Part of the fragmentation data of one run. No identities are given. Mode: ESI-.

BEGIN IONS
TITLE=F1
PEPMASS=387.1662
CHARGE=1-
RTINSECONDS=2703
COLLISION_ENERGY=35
181.1664 61
207.1369 1
225.1021 100
315.1975 2
327.0912 4
345.1889 2
END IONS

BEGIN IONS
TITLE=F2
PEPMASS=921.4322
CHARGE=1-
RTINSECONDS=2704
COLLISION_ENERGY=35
307.1426 6
399.0418 7
409.1100 10
417.3527 16
557.4254 9
569.5613 6
669.3102 15
724.0748 16
725.4140 8
741.2422 28
745.5402 100
759.0530 18
779.5324 8
799.6833 24
801.7335 15
805.8220 21
815.7228 12
834.9736 9
863.1872 10
889.2347 17
891.4860 22
903.3162 73
END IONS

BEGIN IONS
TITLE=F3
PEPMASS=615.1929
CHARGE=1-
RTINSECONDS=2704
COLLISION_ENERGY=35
215.0856 2
241.1287 2
285.1917 3
373.2391 11
399.1570 22
417.1946 14
541.2194 100
553.1752 51
555.2726 2
571.1849 46
596.3764 4
597.2111 12
END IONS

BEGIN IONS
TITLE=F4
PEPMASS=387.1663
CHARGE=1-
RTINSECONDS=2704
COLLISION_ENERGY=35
163.1638 2
181.1525 62
225.0786 100
315.1363 2
327.1334 4
343.3602 1
345.1989 2
369.2747 2
END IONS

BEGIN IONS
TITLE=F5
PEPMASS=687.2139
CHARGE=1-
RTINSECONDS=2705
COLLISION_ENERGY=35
543.2150 100
585.1635 20
625.1728 4
END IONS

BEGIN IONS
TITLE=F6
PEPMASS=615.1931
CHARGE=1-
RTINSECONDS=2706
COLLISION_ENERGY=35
215.1438 2
241.0958 2
285.0563 4
373.0786 10
399.1663 24
417.1824 13
541.2144 100
553.3233 52
555.2026 1
570.6328 3
571.2389 44
596.3216 3
597.2413 13
END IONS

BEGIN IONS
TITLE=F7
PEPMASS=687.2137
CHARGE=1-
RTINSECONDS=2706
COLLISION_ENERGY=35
543.2280 100
585.2612 19
625.1429 4
END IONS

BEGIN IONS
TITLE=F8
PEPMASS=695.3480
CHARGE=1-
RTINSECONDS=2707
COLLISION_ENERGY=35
269.0608 13
321.3841 2
339.2217 3
348.2865 2
357.3169 9
431.2267 3
483.4420 2
501.3347 4
509.3224 3
519.4138 32
545.0987 20
559.4443 2
563.1765 20
575.3315 8
615.4489 5
633.2574 2
635.2341 8
651.0767 10
659.2574 6
663.1513 4
665.4632 5
677.3208 100
END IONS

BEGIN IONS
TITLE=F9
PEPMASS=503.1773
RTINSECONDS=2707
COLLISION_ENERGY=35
161.0696 7
209.2050 2
233.0456 2
293.1794 2
371.2032 100
457.1517 8
END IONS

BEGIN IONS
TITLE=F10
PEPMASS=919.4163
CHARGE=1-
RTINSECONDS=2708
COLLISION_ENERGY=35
457.5421 11
521.3498 6
591.3040 8
595.3061 8
656.4295 7
669.5966 8
705.3685 8
743.3386 100
752.3900 5
755.0535 10
761.4555 5
777.2297 6
797.1817 13
799.4520 8
811.2482 16
821.3382 7
833.2346 16
839.4612 5
855.2640 7
875.3537 25
883.0146 7
901.3285 67
END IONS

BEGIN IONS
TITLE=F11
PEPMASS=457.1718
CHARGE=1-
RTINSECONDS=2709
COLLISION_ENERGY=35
148.9980 2
172.8797 2
191.0758 13
233.1051 26
257.1449 2
293.0481 100
413.3325 3
430.0484 1
439.1396 3
END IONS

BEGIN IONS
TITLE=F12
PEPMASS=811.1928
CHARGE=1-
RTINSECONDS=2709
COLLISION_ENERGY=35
635.3647 5
636.3665 3
731.1608 5
732.4080 4
768.1232 100
793.2531 1
794.2109 2
END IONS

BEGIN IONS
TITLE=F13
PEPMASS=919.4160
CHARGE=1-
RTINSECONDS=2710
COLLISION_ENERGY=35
549.1262 7
567.4988 8
568.4208 5
589.2018 5
611.2689 4
625.5270 6
695.1405 10
701.3196 9
739.0698 5
743.5219 100
757.4351 10
769.6157 6
781.2387 4
787.4583 8
799.5087 6
800.9650 5
803.3123 7
829.4345 10
839.3353 5
875.5471 14
883.2581 9
901.4011 49
END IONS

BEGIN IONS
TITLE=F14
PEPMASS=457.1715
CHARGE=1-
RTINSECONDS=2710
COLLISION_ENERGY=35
130.9757 2
143.1052 1
148.9566 6
160.8615 1
190.9703 12
233.1654 27
293.1154 100
411.2703 2
413.2430 3
439.2303 3
END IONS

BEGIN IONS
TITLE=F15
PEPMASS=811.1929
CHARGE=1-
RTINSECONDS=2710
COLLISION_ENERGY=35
635.3373 3
636.4059 2
649.5050 1
731.3366 3
732.5178 2
767.2406 8
768.2844 100
780.2198 1
793.4460 2
END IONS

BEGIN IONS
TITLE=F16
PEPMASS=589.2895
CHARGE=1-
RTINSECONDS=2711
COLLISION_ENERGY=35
469.2777 2
555.3569 7
571.2741 100
573.3479 2
END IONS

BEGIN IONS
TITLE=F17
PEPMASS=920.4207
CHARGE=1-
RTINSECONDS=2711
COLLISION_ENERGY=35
399.0541 36
477.4086 27
548.5904 21
582.4608 41
590.2372 72
599.0590 82
620.5139 13
673.8355 23
743.5196 80
744.4185 83
762.2570 17
796.1907 25
814.2010 17
854.0611 15
875.5660 40
902.4182 100
END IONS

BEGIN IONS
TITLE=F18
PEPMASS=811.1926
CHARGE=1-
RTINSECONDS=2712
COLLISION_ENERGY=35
767.1992 100
END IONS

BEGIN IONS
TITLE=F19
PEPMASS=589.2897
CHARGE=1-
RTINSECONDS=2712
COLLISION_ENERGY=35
469.3094 2
555.3672 7
571.3132 100
573.3354 3
END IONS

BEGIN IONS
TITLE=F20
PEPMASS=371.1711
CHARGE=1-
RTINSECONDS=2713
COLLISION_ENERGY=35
112.9547 30
142.8359 3
151.0356 5
158.8702 4
161.0319 70
165.1090 14
167.1463 47
179.1105 5
189.0157 4
191.0266 100
193.0922 7
208.9317 21
221.0403 18
249.0876 4
273.2427 8
284.9296 6
291.3456 14
299.2637 5
311.0935 36
327.2045 28
339.3518 6
353.2316 27
END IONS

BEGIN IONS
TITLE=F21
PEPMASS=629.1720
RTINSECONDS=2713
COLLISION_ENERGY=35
223.0874 8
289.0146 9
291.1608 44
293.1972 17
336.7615 22
347.3422 18
373.1629 13
417.0514 55
421.2985 8
431.2936 32
453.2079 48
465.1830 17
467.4508 14
510.9734 26
513.5150 8
525.4255 8
567.1828 30
569.0675 8
573.2672 41
581.5313 19
585.3690 58
611.1508 100
END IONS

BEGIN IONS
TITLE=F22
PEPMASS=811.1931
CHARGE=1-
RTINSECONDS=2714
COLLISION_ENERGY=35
767.1719 100
END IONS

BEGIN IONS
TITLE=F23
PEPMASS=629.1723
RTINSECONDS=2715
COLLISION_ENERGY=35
206.9750 5
235.2125 5
245.0424 7
301.0876 5
399.0497 22
417.1948 25
425.3100 7
447.2066 11
453.1815 12
465.4250 9
494.7145 6
523.2054 6
563.2354 7
568.3316 6
569.1659 21
573.3437 24
585.1435 26
586.0551 12
587.4830 16
595.3917 10
611.3115 100
620.5052 17
END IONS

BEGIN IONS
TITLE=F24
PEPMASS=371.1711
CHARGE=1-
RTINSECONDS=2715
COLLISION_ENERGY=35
112.9915 19
118.8764 6
156.8899 6
159.0381 9
160.9891 33
167.0305 21
189.0682 12
191.0804 86
208.1375 12
208.8194 6
221.2336 7
269.1620 7
291.3102 11
311.0851 100
312.8591 4
327.1562 17
328.1559 22
329.0073 7
335.2472 7
341.2145 33
352.9984 55
356.1964 8
END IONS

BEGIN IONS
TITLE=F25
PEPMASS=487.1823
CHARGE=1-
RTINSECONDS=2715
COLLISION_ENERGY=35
156.8849 7
160.9529 3
172.9627 6
174.1670 4
174.9867 22
217.0300 7
257.1936 3
307.2264 4
336.1125 6
347.2961 3
351.1346 5
355.1235 5
369.2130 9
401.3959 3
407.2400 8
425.2593 13
427.1876 66
441.0356 3
443.1207 7
451.2145 12
467.7767 3
469.2802 100
END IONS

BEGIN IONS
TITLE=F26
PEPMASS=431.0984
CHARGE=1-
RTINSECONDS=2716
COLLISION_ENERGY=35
269.0629 100
311.1461 3
END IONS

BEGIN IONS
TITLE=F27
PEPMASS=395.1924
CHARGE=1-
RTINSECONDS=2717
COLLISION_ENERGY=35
143.0457 1
160.9702 10
233.0457 3
263.1415 100
293.0854 2
END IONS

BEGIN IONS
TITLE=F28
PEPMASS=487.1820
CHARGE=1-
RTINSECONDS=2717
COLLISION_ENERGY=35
142.9376 2
157.0449 8
173.0150 10
175.0448 21
178.9789 3
192.9963 4
234.2981 2
235.1085 2
309.2487 3
325.0765 5
337.2346 7
355.3017 7
365.1629 2
369.2155 12
401.1054 2
407.2915 5
425.2289 8
427.2184 50
441.2886 8
443.1352 12
451.1574 12
469.2566 100
END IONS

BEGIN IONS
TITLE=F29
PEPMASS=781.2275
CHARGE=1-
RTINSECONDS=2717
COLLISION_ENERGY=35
331.1601 3
533.2444 2
535.0667 2
695.3633 1
736.6331 28
737.2435 100
763.0585 2
END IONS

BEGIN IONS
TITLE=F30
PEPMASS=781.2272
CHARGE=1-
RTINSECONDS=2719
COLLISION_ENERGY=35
331.1564 4
403.1699 2
533.3375 2
534.9669 2
736.6039 27
737.2476 100
END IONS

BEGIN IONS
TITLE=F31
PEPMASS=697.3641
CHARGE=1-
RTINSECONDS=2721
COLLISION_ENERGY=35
359.3698 16
503.4832 4
519.4251 2
520.5993 9
521.4364 23
539.2848 5
561.4744 3
577.2640 2
605.2377 6
617.4277 4
619.2233 6
621.2357 5
637.0977 32
647.1778 14
649.2663 3
652.5096 6
653.2062 25
661.4348 3
665.0988 27
667.3983 16
678.3246 15
679.3885 100
END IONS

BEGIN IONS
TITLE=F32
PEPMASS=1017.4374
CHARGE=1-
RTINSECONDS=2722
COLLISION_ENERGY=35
823.4708 1
841.3119 100
955.2903 2
999.3384 4
END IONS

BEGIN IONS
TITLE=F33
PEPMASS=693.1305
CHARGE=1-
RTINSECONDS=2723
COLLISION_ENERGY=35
325.2898 7
349.2033 10
393.2291 4
401.3459 17
413.4066 7
481.3987 4
516.2042 5
517.4008 20
535.0438 5
537.9732 5
543.1953 5
549.1884 7
601.4825 6
612.5474 6
619.1560 5
631.2288 14
633.3355 5
649.1836 100
657.0850 15
661.0594 7
663.3992 21
675.1216 85
END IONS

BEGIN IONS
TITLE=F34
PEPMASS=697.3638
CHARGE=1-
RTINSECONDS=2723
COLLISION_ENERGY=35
359.2303 17
503.4083 3
520.3077 7
521.4570 26
539.2200 5
605.3482 7
617.4348 3
619.2700 3
621.1717 4
635.3992 2
636.6567 6
637.3853 25
646.2167 2
647.3065 17
649.3052 3
653.1063 24
661.1599 9
664.3911 6
665.3453 27
667.3463 25
678.4650 29
679.4261 100
END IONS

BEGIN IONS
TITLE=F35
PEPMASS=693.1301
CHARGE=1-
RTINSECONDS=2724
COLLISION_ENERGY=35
269.1419 1
649.1226 100
663.3630 1
675.2571 2
END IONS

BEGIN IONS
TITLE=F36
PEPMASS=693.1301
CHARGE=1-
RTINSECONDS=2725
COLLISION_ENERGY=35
281.2164 5
335.1748 9
367.0273 8
392.9581 6
430.1329 7
431.2652 6
517.3622 26
518.3642 10
557.3972 5
559.1423 12
580.4399 6
593.3446 10
601.2007 7
633.3555 12
635.1786 13
640.8602 12
649.6182 27
650.2988 6
659.3074 8
663.4003 12
675.3330 100
676.3404 24
END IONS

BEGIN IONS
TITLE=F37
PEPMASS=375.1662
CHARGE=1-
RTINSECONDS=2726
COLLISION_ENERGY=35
163.0866 10
193.1353 13
213.1645 7
217.1004 16
269.1442 18
287.1519 33
299.0347 9
300.1864 8
300.9826 6
303.1184 22
315.2032 43
329.3026 5
331.1228 34
345.1940 13
355.7556 7
357.2884 100
END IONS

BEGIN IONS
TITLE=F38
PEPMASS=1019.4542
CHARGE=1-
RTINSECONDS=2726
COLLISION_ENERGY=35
825.4648 2
843.3732 100
957.5249 1
1001.3799 4
END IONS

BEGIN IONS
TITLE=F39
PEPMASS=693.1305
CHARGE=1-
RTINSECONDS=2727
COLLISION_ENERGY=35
402.0171 9
431.1086 6
440.4389 8
516.0837 13
517.3362 40
518.1729 11
523.9344 8
531.3804 11
540.4339 11
549.3069 10
559.4937 7
574.0846 7
593.0800 6
595.4995 7
631.2869 19
633.1988 7
640.4951 8
648.8399 6
649.6198 30
650.3123 13
675.2372 100
676.2189 28
END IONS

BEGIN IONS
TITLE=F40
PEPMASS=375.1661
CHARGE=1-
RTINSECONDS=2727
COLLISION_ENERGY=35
157.0824 16
185.2233 15
230.9976 37
269.2632 21
275.2486 27
286.8312 25
314.8882 6
319.3560 37
329.2733 29
331.2084 41
344.2253 28
345.1827 15
345.9325 34
347.2374 21
360.1238 100
END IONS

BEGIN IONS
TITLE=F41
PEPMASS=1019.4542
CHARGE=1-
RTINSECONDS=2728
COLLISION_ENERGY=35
825.5054 2
843.3906 100
957.4943 1
1001.2568 4
END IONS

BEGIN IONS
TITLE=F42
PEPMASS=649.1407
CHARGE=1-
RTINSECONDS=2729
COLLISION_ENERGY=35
269.0384 100
379.2418 1
473.1180 1
631.2408 1
END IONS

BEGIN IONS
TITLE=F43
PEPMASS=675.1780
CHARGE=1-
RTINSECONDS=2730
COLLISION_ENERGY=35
241.0926 38
379.4115 11
387.4752 16
399.4053 13
447.2272 14
469.3190 13
498.4090 39
499.3099 17
512.7488 10
513.3568 45
555.3310 27
557.3203 14
565.3627 17
585.3434 22
587.3190 13
589.5681 11
615.3919 71
630.9485 22
643.8744 12
645.3918 12
656.3818 51
657.3875 100
END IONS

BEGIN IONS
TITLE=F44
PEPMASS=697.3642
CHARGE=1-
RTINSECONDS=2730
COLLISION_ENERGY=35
315.3584 2
337.2720 3
359.3013 6
505.3931 4
521.3358 6
522.4094 25
523.4208 42
563.5344 6
580.3253 2
610.3582 3
618.4261 5
619.4288 12
638.4540 6
639.4847 9
655.1931 2
662.5151 5
663.4297 5
667.2480 2
668.4476 30
669.4573 8
680.3657 97
681.3685 100
END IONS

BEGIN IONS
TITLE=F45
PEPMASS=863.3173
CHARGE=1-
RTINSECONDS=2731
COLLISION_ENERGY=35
327.2537 15
345.1437 12
387.1080 100
411.0001 2
431.0930 3
476.7463 2
477.3834 2
656.6567 2
682.0034 2
685.3557 4
701.0378 3
714.5029 2
731.2110 1
742.1596 2
756.9355 2
777.4617 2
803.2101 2
818.6043 5
819.2454 16
830.6892 2
844.2455 5
845.4092 12
END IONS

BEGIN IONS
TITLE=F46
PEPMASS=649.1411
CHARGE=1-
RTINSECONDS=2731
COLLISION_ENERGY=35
269.0874 100
379.1508 1
631.2988 1
END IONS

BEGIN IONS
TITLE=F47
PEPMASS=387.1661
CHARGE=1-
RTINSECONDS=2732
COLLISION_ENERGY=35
158.8355 3
164.1965 2
165.9588 2
182.1457 23
183.0331 11
183.9973 24
217.9342 4
225.0769 68
226.1602 100
259.0186 2
296.3388 7
312.3109 2
316.1323 12
327.1674 24
328.1242 82
345.2460 3
346.1368 52
367.7669 2
370.3273 5
END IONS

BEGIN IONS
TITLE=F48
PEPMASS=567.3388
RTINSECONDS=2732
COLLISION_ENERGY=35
229.1666 16
271.1164 15
272.2726 22
273.2067 17
325.0859 2
327.2393 66
337.1316 2
357.2016 49
369.3273 3
387.1740 23
399.1057 2
405.3372 5
410.9413 2
417.2515 3
429.1805 8
432.1146 2
447.1453 100
459.3013 18
477.0811 10
523.4846 2
531.3044 2
549.2534 24
END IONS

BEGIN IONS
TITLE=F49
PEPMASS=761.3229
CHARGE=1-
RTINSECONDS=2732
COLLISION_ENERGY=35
555.2803 3
599.2217 100
641.2043 8
653.2475 1
671.2631 3
701.1899 13
743.2025 2
END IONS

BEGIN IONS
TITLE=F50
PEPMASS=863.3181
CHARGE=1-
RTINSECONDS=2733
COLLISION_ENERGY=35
327.2670 15
345.1676 13
387.1483 100
430.3226 1
431.3640 1
477.2509 1
525.2658 1
541.0853 1
565.3436 1
639.4224 1
686.7414 2
687.4460 1
701.4067 1
733.2853 2
774.9094 3
799.3743 2
801.3600 2
803.4290 1
818.3057 3
818.9619 6
844.6038 4
845.2993 6
END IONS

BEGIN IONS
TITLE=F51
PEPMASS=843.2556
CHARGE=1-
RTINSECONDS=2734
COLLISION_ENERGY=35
309.0461 10
367.2351 10
410.9688 12
487.3793 4
505.2754 9
663.1287 10
664.4524 10
665.4014 22
666.4641 6
667.4213 32
681.4003 11
721.1194 3
741.4159 3
781.4310 3
783.1318 6
798.2192 13
799.2353 26
807.5557 5
810.3193 8
811.3239 13
824.3417 23
825.4241 100
END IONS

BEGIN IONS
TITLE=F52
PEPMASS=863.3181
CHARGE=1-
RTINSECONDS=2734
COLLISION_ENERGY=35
315.0347 21
315.9656 14
372.2573 7
387.2296 6
477.7443 26
539.9592 8
554.3906 9
588.0781 4
589.6587 11
639.6646 7
712.1691 4
716.2728 12
743.9143 4
745.0583 8
746.4443 6
748.5009 10
778.1566 100
802.5699 8
820.0698 74
829.6062 17
843.9573 10
846.1236 33
END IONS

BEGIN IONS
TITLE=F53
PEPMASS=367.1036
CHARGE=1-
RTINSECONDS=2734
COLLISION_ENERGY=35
116.9211 3
118.9828 100
163.0618 66
END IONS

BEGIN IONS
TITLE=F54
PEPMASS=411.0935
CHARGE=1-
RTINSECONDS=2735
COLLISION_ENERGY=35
285.1639 4
288.2307 4
304.0568 9
311.2990 4
323.1151 8
351.3663 5
367.1177 100
381.1273 10
382.1386 6
393.1600 16
END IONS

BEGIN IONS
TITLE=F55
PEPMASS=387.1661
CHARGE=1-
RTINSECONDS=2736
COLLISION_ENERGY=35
160.9905 2
183.1497 21
203.0142 2
225.1647 5
327.2292 100
345.1646 73
END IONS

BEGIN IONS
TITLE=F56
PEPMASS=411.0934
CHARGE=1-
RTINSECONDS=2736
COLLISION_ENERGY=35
277.0866 3
323.3740 3
367.1264 100
373.7472 3
END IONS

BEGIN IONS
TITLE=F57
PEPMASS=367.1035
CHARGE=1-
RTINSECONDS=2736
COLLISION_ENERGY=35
116.9385 2
118.9352 100
162.9947 82
203.0812 2
END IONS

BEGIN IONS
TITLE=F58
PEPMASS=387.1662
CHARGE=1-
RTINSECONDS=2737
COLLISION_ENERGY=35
161.0160 2
181.1086 1
183.1379 24
203.0514 2
225.1707 4
267.0491 2
327.1609 100
345.2134 66
END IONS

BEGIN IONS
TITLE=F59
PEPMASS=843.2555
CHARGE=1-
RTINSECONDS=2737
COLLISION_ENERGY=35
293.1312 6
335.1264 5
505.3616 24
506.2411 9
585.0300 5
619.6326 5
665.2108 27
666.4733 15
667.3780 76
668.5757 15
681.7253 9
682.6259 11
721.4200 5
724.2496 8
756.6563 7
763.4947 15
782.4544 9
784.4163 7
807.3094 5
808.2135 10
825.3190 100
826.3539 100
END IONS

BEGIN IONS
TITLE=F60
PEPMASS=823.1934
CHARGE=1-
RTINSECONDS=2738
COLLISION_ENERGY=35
367.4363 29
563.2325 33
578.9990 10
605.0624 18
618.3044 12
629.5189 45
644.4293 10
647.3635 26
661.2640 20
666.9439 12
698.4191 22
703.4689 30
712.4638 37
721.5126 13
732.9229 22
737.1851 48
745.3898 11
751.4514 19
777.3957 24
779.5163 30
790.7485 38
805.3262 100
END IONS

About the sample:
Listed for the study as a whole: Petroselinum crispum, blank sample
Acquired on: LTQ-FT (Thermo Fisher Scientific)
Run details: cultivar: Paramount; treatment: greenhouse grown, 15N labeled; tissue: shoot; organism: Petroselinum crispum
Study: LC-MS analysis of parsley
Repository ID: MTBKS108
